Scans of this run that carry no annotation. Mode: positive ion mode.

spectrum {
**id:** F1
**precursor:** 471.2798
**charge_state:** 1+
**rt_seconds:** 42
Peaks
396.2896; 100 / 59.0620; 91 / 94.0756; 86 / 172.1743; 84 / 45.0434; 69 / 121.0499; 60 / 203.1797; 54 / 410.3323; 54
325.1288; 44 / 175.0151; 42 / 192.1501; 34 / 129.0921; 20 / 103.0735; 19 / 109.0997; 16 / 471.2848; 11 / 296.2983; 7
45.0637; 4
}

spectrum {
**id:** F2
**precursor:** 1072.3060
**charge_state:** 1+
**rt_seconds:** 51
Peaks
371.1668; 100 / 355.1310; 57 / 445.2077; 53 / 429.1717; 34 / 503.2125; 29 / 281.0911; 19 / 372.1671; 10 / 519.2484; 8
1037.5476; 8 / 430.1742; 8 / 356.1311; 8 / 446.2086; 7 / 223.0871; 7 / 297.1256; 7 / 341.0742; 7 / 221.1071; 6
1038.5558; 5 / 577.2575; 4 / 504.2149; 3 / 73.0385; 2 / 520.2529; 2 / 295.1481; 2
}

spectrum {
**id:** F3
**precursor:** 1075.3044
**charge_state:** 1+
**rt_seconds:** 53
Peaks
371.1017; 100 / 1075.3026; 73 / 355.0722; 68 / 372.0987; 63 / 446.1198; 56 / 373.1011; 55 / 445.1180; 48 / 356.0685; 46
429.0854; 32 / 281.0519; 27 / 430.0861; 25 / 1040.2762; 23 / 447.1160; 22 / 504.1067; 20 / 431.0922; 18 / 503.1085; 17
448.1196; 17 / 520.1399; 15 / 358.0666; 15 / 505.1015; 13 / 357.0668; 12 / 282.0534; 9
}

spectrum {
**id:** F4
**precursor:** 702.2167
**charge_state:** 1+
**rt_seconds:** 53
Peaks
371.1021; 100 / 355.0707; 71 / 429.0896; 60 / 445.1207; 43 / 223.0642; 30 / 372.1027; 21 / 297.0828; 21 / 281.0516; 17
341.0183; 16 / 430.0899; 15 / 356.0711; 12 / 446.1215; 11 / 73.0470; 6 / 149.0448; 4 / 266.9990; 4 / 224.0648; 4
298.0837; 3 / 221.0844; 3 / 342.0184; 3 / 503.1080; 2 / 282.0518; 2 / 207.0323; 2
}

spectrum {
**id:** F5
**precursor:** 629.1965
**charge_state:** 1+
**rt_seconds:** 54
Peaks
356.1344; 100 / 372.1700; 96 / 355.1331; 87 / 371.1692; 79 / 223.0888; 56 / 373.1682; 42 / 357.1316; 37 / 224.0894; 27
430.1758; 25 / 446.2120; 19 / 297.1277; 18 / 281.0926; 17 / 73.0384; 15 / 298.1293; 14 / 447.2095; 13 / 282.0931; 12
342.0767; 12 / 429.1744; 11 / 431.1733; 11 / 225.0875; 10 / 341.0779; 10 / 445.2102; 8
}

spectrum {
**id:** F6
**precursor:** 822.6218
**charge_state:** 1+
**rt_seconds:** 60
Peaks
184.0736; 100 / 822.6307; 67 / 804.5530; 22 / 805.5548; 8 / 185.0756; 4 / 186.0769; 2 / 86.0974; 2 / 86.0611; 2
}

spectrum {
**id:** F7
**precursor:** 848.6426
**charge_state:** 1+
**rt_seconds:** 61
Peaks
184.0733; 100 / 848.6489; 100 / 575.4984; 14 / 830.5695; 11 / 549.4817; 10 / 185.0778; 7 / 86.0956; 6 / 831.5594; 5
124.9982; 5 / 551.5005; 4 / 790.6122; 4 / 577.5195; 3 / 60.0809; 3 / 603.5290; 3 / 552.5074; 3 / 790.6739; 3
263.2352; 3 / 576.5003; 2 / 832.1403; 2 / 407.2985; 2
}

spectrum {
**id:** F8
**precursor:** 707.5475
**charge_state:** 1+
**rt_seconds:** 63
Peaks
184.0731; 100 / 707.5486; 28 / 185.0764; 22 / 186.0780; 9
}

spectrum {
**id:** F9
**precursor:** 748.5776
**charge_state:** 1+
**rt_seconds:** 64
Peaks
184.0734; 100 / 385.2747; 33 / 364.2621; 16 / 185.0752; 10 / 359.2572; 6 / 607.5546; 6 / 44.0500; 5 / 607.5088; 5
186.0775; 4 / 386.2793; 4 / 361.2728; 4 / 124.9998; 2 / 365.2638; 2
}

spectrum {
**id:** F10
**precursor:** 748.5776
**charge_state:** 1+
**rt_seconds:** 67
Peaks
184.0730; 100 / 385.2740; 46 / 364.2622; 18 / 185.0762; 13 / 607.5058; 11 / 361.2727; 9 / 386.2778; 7 / 359.2553; 7
186.0791; 5 / 607.5599; 5 / 365.2631; 4 / 44.0498; 4 / 508.2841; 2 / 125.0003; 2 / 388.2644; 2 / 57.0709; 2
}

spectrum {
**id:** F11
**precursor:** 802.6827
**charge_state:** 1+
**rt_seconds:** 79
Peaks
184.0736; 100 / 802.6874; 53 / 185.0768; 13 / 784.5841; 11 / 758.5701; 9 / 45.0451; 9 / 83.0844; 6 / 385.2717; 5
744.5822; 4 / 785.5912; 3 / 784.6443; 3 / 745.1079; 2
}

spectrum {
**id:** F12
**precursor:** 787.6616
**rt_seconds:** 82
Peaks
184.0732; 100 / 787.6619; 17 / 185.0768; 11
}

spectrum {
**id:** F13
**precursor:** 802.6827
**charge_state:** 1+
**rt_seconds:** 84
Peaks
184.0727; 100 / 802.6912; 57 / 185.0751; 20 / 784.5739; 7 / 125.0012; 4 / 784.6462; 3 / 785.5992; 3 / 513.2592; 3
758.5641; 2 / 743.4763; 2
}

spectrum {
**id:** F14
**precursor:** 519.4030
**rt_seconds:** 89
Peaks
184.0733; 100 / 104.1069; 68 / 502.3294; 12 / 133.0853; 6 / 89.0604; 5 / 86.0964; 3 / 258.1098; 2
}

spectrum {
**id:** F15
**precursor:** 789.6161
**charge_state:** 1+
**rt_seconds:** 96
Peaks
184.0728; 100 / 789.6171; 91 / 185.0761; 23 / 186.0781; 9 / 86.0950; 3
}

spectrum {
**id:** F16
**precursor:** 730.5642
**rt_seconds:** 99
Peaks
184.0731; 100 / 185.0774; 7
}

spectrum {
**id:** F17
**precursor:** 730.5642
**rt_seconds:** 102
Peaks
184.0737; 100 / 185.0763; 5
}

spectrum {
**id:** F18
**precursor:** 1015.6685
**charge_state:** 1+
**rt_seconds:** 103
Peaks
1015.6721; 100 / 520.3377; 15 / 282.2785; 14 / 497.3413; 11 / 496.3335; 8 / 104.1035; 4 / 623.4231; 4 / 782.5508; 2
307.2813; 2 / 308.2945; 2 / 535.3524; 2 / 618.0358; 2 / 519.3253; 2 / 637.5085; 1 / 311.1390; 1 / 497.4037; 1
878.6351; 1 / 565.5117; 1 / 522.3650; 1
}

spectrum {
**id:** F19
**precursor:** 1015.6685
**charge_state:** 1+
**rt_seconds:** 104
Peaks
1015.6677; 100 / 496.3375; 42 / 520.3359; 15 / 263.2301; 11 / 311.1980; 9 / 184.0718; 8 / 419.2539; 6 / 518.3242; 4
497.3458; 4 / 736.9120; 2 / 282.2910; 2 / 431.3783; 1 / 185.9769; 1 / 994.9816; 1 / 725.5325; 1
}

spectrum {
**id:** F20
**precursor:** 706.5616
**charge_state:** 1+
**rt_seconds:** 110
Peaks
184.0728; 100 / 186.0772; 10 / 185.0747; 7 / 86.0964; 4 / 73.0467; 3
}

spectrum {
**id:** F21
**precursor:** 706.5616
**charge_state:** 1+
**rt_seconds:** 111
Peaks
184.0730; 100 / 185.0775; 12 / 186.0769; 9 / 45.0446; 4 / 86.0954; 4 / 124.9977; 2
}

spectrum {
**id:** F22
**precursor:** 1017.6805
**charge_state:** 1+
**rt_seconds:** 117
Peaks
1017.6860; 100 / 496.3375; 15 / 184.0647; 13 / 522.3603; 12 / 155.1781; 10 / 599.4413; 8 / 498.3500; 2 / 497.3506; 1
}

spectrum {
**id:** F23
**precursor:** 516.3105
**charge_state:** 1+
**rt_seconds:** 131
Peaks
80.0541; 100 / 97.0652; 61 / 357.3125; 43 / 271.2058; 39 / 457.2315; 34 / 314.1703; 26 / 373.1797; 25 / 80.0880; 4
}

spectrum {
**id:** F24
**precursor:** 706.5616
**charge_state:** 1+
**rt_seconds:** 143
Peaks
184.0731; 100 / 185.0767; 15 / 86.0953; 4 / 187.0805; 3 / 186.0757; 3 / 690.8310; 3 / 124.9989; 3 / 151.1103; 3
}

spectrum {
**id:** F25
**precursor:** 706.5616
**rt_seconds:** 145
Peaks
184.0736; 100 / 185.0760; 14 / 186.0780; 3 / 45.0435; 3 / 86.0952; 2 / 125.0002; 2
}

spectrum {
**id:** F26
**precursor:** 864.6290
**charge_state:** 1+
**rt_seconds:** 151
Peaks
806.5674; 100 / 184.0727; 95 / 104.1086; 46 / 807.5659; 39 / 760.5568; 12 / 86.0983; 11 / 846.6014; 11 / 605.5364; 9
735.4678; 7 / 425.2757; 7 / 808.8736; 6 / 503.4952; 5 / 728.4413; 5 / 202.2080; 4 / 522.5089; 3 / 807.7612; 2
820.5742; 2 / 846.5552; 2
}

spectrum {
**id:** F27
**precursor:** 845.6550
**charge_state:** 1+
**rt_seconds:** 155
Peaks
787.6018; 100 / 104.1064; 20 / 184.0712; 16 / 788.6115; 15 / 786.5917; 15 / 185.0753; 10 / 828.5551; 7 / 787.4686; 7
787.6857; 6 / 184.7788; 4 / 786.7282; 4 / 732.5536; 3 / 184.8734; 3 / 788.9503; 3 / 788.5439; 3 / 661.5148; 3
806.5453; 3 / 786.4750; 2 / 701.8511; 2 / 536.2290; 2 / 788.4658; 2
}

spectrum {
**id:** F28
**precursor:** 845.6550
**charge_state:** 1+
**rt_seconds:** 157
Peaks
787.6011; 100 / 184.0717; 31 / 788.6092; 15 / 786.5989; 14 / 125.0004; 14 / 845.6477; 13 / 185.0764; 10 / 95.0824; 8
732.5532; 6 / 683.6229; 5 / 827.5933; 4 / 842.7451; 3 / 516.2944; 3 / 787.0517; 3 / 787.4523; 3 / 733.9090; 3
786.4371; 2 / 796.6220; 2 / 551.0947; 2
}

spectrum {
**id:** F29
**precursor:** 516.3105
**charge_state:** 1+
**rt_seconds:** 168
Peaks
147.0614; 100 / 138.0409; 94 / 104.1059; 65 / 105.1090; 55 / 481.3514; 55 / 394.1471; 36 / 516.3108; 34 / 464.2906; 22
229.1822; 21 / 373.8412; 11 / 147.0943; 9 / 104.1341; 8
}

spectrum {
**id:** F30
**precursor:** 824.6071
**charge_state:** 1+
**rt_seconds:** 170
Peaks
184.0726; 100 / 806.5685; 59 / 807.5710; 14 / 162.9564; 10 / 234.1546; 7 / 808.3768; 4 / 86.0554; 4 / 806.4305; 3
766.5629; 2
}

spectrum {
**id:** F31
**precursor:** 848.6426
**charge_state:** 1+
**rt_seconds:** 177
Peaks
848.6474; 100 / 184.0737; 85 / 830.5615; 12 / 782.5561; 9 / 664.4490; 7 / 760.5854; 7 / 86.0585; 6 / 832.5837; 5
789.9134; 3 / 184.1789; 2
}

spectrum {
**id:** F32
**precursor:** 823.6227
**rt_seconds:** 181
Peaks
184.0738; 100 / 806.5599; 38 / 805.5593; 14 / 185.0772; 8 / 766.5637; 4 / 764.4602; 3 / 794.1344; 2 / 549.4753; 2
184.1245; 2 / 806.8516; 2
}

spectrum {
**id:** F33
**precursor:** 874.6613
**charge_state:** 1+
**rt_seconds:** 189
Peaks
874.6632; 100 / 761.5860; 95 / 184.0740; 46 / 760.5800; 30 / 117.0378; 27 / 185.0756; 25 / 762.5850; 19 / 758.5607; 12
700.4433; 10 / 856.5711; 9 / 330.2812; 7 / 815.3691; 6 / 724.6985; 6 / 524.3782; 5 / 816.6017; 5 / 839.4568; 3
761.7724; 2 / 185.1286; 2
}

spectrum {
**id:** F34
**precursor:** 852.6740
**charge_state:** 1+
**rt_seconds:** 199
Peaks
852.6835; 100 / 184.0731; 72 / 834.5927; 27 / 835.5971; 8 / 185.0741; 8 / 794.5856; 7 / 94.0663; 7 / 429.0889; 7
372.0924; 6 / 793.4976; 5 / 283.0512; 4 / 71.0732; 4 / 795.6100; 3 / 223.0569; 3 / 795.1812; 2 / 816.5111; 2
834.4670; 2 / 835.9048; 2 / 796.6134; 2
}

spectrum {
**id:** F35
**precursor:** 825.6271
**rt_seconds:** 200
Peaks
184.0739; 100 / 808.5828; 76 / 807.5676; 39 / 155.0889; 12 / 185.0773; 12 / 767.5667; 11 / 766.4875; 8 / 228.0739; 8
186.0784; 6 / 162.9521; 6 / 807.6364; 6 / 185.1146; 6 / 768.6109; 5 / 524.3599; 4 / 817.5903; 4 / 504.3306; 4
805.2548; 3 / 809.4710; 2
}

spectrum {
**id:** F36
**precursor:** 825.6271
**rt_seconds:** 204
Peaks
184.0739; 100 / 808.5807; 37 / 807.5670; 29 / 185.0763; 22 / 684.4059; 6 / 767.5832; 4 / 625.5176; 4 / 767.4896; 3
642.4904; 3 / 808.6665; 2 / 524.3750; 2 / 766.4816; 2
}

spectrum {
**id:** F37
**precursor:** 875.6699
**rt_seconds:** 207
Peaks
184.0732; 100 / 875.6675; 78 / 185.0743; 17 / 125.0006; 5 / 762.5895; 4 / 186.0721; 4 / 602.5046; 3 / 228.0777; 3
86.0961; 3 / 818.6064; 2 / 565.4719; 2 / 575.4985; 2
}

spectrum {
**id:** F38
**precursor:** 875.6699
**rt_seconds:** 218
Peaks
184.0728; 100 / 875.6696; 55 / 762.5979; 6 / 59.0629; 4 / 149.1288; 2
}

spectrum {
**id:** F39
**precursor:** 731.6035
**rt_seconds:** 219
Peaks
184.0727; 100 / 731.6053; 20 / 185.0770; 3
}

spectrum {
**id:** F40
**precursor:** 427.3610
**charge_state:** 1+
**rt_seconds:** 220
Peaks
427.3576; 100 / 183.0242; 27 / 85.0292; 25 / 184.0717; 21 / 45.0458; 15 / 111.0778; 12 / 177.1242; 10 / 73.0253; 10
284.1943; 10 / 359.2744; 9 / 121.0490; 9 / 280.1171; 9 / 362.7974; 7 / 67.0517; 6 / 277.2383; 4 / 183.0587; 3
355.9131; 3 / 364.1156; 1
}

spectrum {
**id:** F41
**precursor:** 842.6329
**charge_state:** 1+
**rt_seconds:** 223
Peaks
784.5768; 100 / 184.0715; 42 / 785.5818; 22 / 722.7817; 12 / 783.5736; 7 / 369.3470; 7 / 783.8486; 7 / 782.5703; 6
808.5922; 4 / 825.8403; 4 / 825.5773; 4 / 783.5269; 3 / 837.5143; 3 / 785.8036; 3 / 786.3198; 2 / 785.8908; 2
}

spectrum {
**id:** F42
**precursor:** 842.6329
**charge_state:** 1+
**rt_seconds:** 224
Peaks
184.0737; 100 / 784.5790; 74 / 785.5938; 24 / 824.5804; 17 / 577.2711; 7 / 783.5700; 7 / 224.1016; 6 / 824.6489; 6
389.9134; 6 / 824.6900; 5 / 807.5709; 5 / 796.5738; 5 / 654.6089; 5 / 786.0958; 4 / 666.3876; 3 / 784.5063; 2
550.2601; 2 / 320.2428; 2
}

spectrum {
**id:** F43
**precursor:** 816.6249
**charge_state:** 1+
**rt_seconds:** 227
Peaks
184.0730; 100 / 758.5640; 21 / 185.0756; 17 / 759.5721; 6 / 186.0780; 2
}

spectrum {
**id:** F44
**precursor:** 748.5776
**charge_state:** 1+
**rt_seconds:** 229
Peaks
184.0730; 100 / 385.2765; 33 / 364.2629; 18 / 607.5030; 16 / 185.0776; 15 / 390.2726; 12 / 186.0773; 11 / 361.2724; 9
359.2539; 8 / 386.2792; 7 / 57.0701; 6 / 173.1305; 6 / 365.2600; 6 / 228.0782; 5 / 388.2610; 5 / 605.5499; 5
153.8907; 5 / 431.0890; 5 / 279.2687; 5 / 86.0960; 4 / 186.9794; 4 / 109.1001; 4
}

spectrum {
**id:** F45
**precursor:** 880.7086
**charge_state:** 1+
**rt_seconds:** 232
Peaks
880.7098; 100 / 184.0735; 68 / 767.5793; 31 / 186.0743; 12 / 768.5893; 9 / 861.4797; 8 / 254.2112; 7 / 99.0423; 7
86.0963; 6 / 824.5542; 5 / 209.8212; 5 / 228.0800; 5 / 118.9364; 4 / 823.6436; 3 / 821.6192; 3 / 185.0954; 3
810.6014; 2 / 603.5369; 2 / 161.1340; 2 / 545.3411; 2 / 574.2550; 2 / 185.0721; 2
}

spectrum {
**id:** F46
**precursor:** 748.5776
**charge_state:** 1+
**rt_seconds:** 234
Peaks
184.0735; 100 / 385.2726; 62 / 186.0785; 25 / 364.2618; 23 / 365.2581; 12 / 607.4742; 11 / 388.2617; 11 / 185.0746; 9
97.1018; 7 / 386.2760; 7 / 359.2551; 7 / 360.2650; 6 / 195.1168; 6 / 608.5203; 6 / 361.2760; 5 / 266.2792; 5
704.7592; 5 / 362.2447; 5 / 508.2748; 4 / 734.6877; 4 / 139.0385; 4 / 137.1296; 4
}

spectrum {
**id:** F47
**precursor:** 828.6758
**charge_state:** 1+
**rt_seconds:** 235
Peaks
184.0734; 100 / 828.6830; 61 / 769.4721; 13 / 810.5831; 10 / 770.4725; 8 / 109.0608; 7 / 137.1315; 5 / 770.6039; 5
792.5501; 4 / 716.5427; 4 / 785.5739; 4 / 185.0770; 4 / 645.4877; 3 / 228.0785; 3 / 184.0269; 3 / 666.6201; 3
184.9874; 2 / 624.4131; 2
}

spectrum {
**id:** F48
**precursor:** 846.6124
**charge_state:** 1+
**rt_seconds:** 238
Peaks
184.0729; 100 / 788.6071; 59 / 684.6345; 12 / 829.5450; 11 / 787.4760; 10 / 462.1889; 9 / 788.4703; 9 / 734.5924; 7
526.3182; 6 / 828.5403; 5 / 185.1617; 5 / 122.0494; 4 / 732.5568; 3 / 651.5094; 3 / 730.5146; 3
}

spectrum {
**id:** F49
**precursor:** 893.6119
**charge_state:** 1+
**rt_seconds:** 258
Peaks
104.1070; 100 / 780.5464; 91 / 876.6649; 39 / 781.5633; 38 / 86.0949; 36 / 875.6608; 29 / 876.5336; 7 / 803.6359; 5
}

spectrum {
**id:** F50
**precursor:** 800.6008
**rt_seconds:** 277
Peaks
184.0728; 100 / 782.5673; 24 / 800.6028; 16 / 185.0764; 9 / 783.5698; 6 / 86.0975; 5 / 741.4619; 2 / 148.1160; 2
186.0771; 2
}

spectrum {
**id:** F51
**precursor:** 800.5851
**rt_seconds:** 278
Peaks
184.0729; 100 / 782.5679; 38 / 800.5932; 21 / 185.0762; 17 / 783.5764; 4 / 86.0942; 3
}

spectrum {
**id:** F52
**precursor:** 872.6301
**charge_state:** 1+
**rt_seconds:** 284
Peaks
759.5707; 100 / 760.5782; 56 / 184.0728; 43 / 758.5696; 18 / 185.0786; 16 / 118.1205; 8 / 872.6265; 6 / 814.6199; 4
524.3697; 3 / 854.5643; 2 / 603.5212; 2
}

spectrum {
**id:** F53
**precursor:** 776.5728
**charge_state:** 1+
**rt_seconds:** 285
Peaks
184.0726; 100 / 385.2721; 54 / 758.5602; 25 / 90.0617; 11 / 635.5450; 10 / 387.2890; 9 / 341.0118; 9 / 572.2966; 9
392.2890; 8 / 429.0790; 8 / 281.0473; 8 / 759.5220; 8 / 367.3289; 7 / 445.1133; 7 / 185.0715; 7 / 186.0741; 7
391.2793; 6 / 307.2938; 5 / 371.0846; 5 / 223.0724; 5 / 43.0185; 5 / 393.2917; 4
}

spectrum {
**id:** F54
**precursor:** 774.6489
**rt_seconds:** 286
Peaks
184.0736; 100 / 756.5499; 31 / 185.0756; 12 / 757.5541; 12 / 86.0953; 5 / 385.2734; 5 / 390.2725; 3 / 98.9843; 2
}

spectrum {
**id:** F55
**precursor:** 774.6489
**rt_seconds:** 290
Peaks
184.0728; 100 / 756.5485; 43 / 185.0776; 10 / 757.5563; 9 / 390.2744; 4 / 385.2773; 4 / 186.0777; 3 / 98.9839; 2
}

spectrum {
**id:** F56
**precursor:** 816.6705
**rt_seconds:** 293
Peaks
184.0732; 100 / 758.5690; 59 / 185.0757; 23 / 759.5721; 13 / 186.0788; 3
}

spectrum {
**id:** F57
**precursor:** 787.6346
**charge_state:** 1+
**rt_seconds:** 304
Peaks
184.0731; 100 / 185.0763; 7
}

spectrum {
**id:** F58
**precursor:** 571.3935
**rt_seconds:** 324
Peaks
184.0728; 100 / 496.3402; 81 / 104.1068; 34 / 497.3464; 17 / 553.3478; 12 / 185.0770; 7 / 90.0634; 5 / 372.2294; 4
478.3298; 3 / 479.3319; 3 / 501.3518; 2 / 223.0632; 2 / 86.0966; 2 / 69.0704; 2 / 55.0536; 2
}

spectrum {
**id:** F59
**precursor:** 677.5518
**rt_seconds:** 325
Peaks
184.0729; 100 / 185.0770; 28 / 677.5503; 16 / 186.0779; 8 / 86.0945; 2
}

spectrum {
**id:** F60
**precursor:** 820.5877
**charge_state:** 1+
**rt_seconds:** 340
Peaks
184.0711; 100 / 762.5777; 29 / 776.5493; 26 / 745.6166; 23 / 802.5426; 20 / 411.2320; 17 / 89.0563; 14 / 745.5814; 14
761.4781; 13 / 143.0679; 13 / 185.0760; 11 / 638.2651; 10 / 635.3762; 10 / 745.5002; 10 / 547.4820; 10 / 45.0428; 7
591.3386; 7 / 802.2247; 6 / 746.5527; 5 / 784.2985; 5 / 819.0790; 5 / 392.2780; 4
}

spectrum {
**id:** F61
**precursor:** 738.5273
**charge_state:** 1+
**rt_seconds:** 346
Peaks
76.0756; 100 / 361.2750; 22 / 378.2759; 11 / 119.0836; 8 / 216.1447; 7 / 597.4852; 7 / 269.2271; 6 / 184.0661; 6
301.2130; 6 / 738.5350; 5 / 293.2858; 5 / 57.0716; 4 / 67.0544; 4 / 379.9708; 4 / 77.0776; 3 / 362.1005; 3
362.2732; 3 / 627.3539; 3 / 58.0645; 3 / 60.0799; 2 / 44.0496; 2 / 484.2760; 2
}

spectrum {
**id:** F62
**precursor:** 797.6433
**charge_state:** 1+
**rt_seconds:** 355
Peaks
184.0734; 100 / 780.5512; 25 / 185.0768; 8 / 779.5443; 4 / 86.0952; 4 / 71.0740; 4 / 656.5656; 4 / 184.0306; 4
484.2847; 3 / 203.1794; 3 / 393.2951; 3 / 313.2634; 3 / 467.2554; 3 / 43.0175; 3 / 739.4855; 3 / 762.5352; 3
686.1105; 2 / 392.2909; 2 / 45.0430; 2 / 754.4848; 2
}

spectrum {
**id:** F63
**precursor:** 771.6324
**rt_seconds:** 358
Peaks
184.0731; 100 / 771.6240; 27 / 754.5380; 12 / 630.5474; 8 / 95.0858; 2 / 729.4669; 2 / 86.0984; 2
}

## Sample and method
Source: Homo sapiens
MS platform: 6545 Q-TOF LC/MS
Dose: 10 uL injection
Title: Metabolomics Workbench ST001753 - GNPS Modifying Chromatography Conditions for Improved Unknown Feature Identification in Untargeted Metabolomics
